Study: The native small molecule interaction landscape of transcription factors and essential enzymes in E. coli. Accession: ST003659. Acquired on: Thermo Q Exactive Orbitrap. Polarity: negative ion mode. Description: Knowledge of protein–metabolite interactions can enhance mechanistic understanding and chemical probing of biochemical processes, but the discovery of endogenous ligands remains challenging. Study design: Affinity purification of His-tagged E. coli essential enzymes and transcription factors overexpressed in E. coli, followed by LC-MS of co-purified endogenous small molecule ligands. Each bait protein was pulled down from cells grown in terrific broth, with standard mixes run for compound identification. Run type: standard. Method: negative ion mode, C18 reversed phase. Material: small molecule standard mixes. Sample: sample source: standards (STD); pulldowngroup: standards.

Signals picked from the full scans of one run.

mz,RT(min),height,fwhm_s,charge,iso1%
269.175,4.04,1.1e5,19,-,-
366.085,4.04,8.7e4,4,-,-
548.818,4.04,6.6e4,53,-,-
457.982,4.04,5.9e4,4,-,-
364.918,4.04,5.5e4,27,-,-
456.983,4.04,5.4e4,5,-,-
455.985,4.04,5.2e4,4,-,-
357.228,4.04,4.1e4,13,-,-
317.160,4.04,3.5e4,9,-,-
396.087,4.06,7.9e4,5,-,-
287.186,4.06,6.1e4,12,-,-
606.770,4.06,4.9e4,15,-,-
437.888,4.06,4.0e4,12,-,-
252.916,4.08,7.3e4,137,-,-
323.189,4.08,6.9e4,10,-,-
455.141,4.08,6.1e4,11,-,-
480.861,4.08,5.9e4,60,-,-
258.943,4.08,4.8e4,23,-,-
631.138,4.09,1.1e5,5,-,-
549.257,4.09,6.7e4,18,-,-
367.214,4.09,6.1e4,10,-,-
177.091,4.11,9.3e4,5,-,-
491.108,4.11,8.1e4,5,-,-
368.913,4.11,3.5e4,8,-,-
502.248,4.12,9.3e4,21,-,-
533.278,4.12,7.5e4,19,-,-
250.912,4.12,5.1e4,22,-,-
159.981,4.12,4.0e4,8,-,-
678.211,4.14,6.5e4,13,-,-
273.065,4.16,9.4e4,12,-,-
662.234,4.16,9.4e4,17,-,-
314.096,4.16,8.6e4,10,-,-
346.962,4.16,6.6e4,49,-,-
229.144,4.16,6.2e4,18,-,-
194.981,4.17,8.8e4,179,-,-
287.222,4.17,7.3e4,7,-,-
256.910,4.17,5.4e4,11,-,-
399.238,4.17,4.7e4,11,-,-
291.946,4.17,4.6e4,12,-,-
409.892,4.17,3.8e4,9,-,-
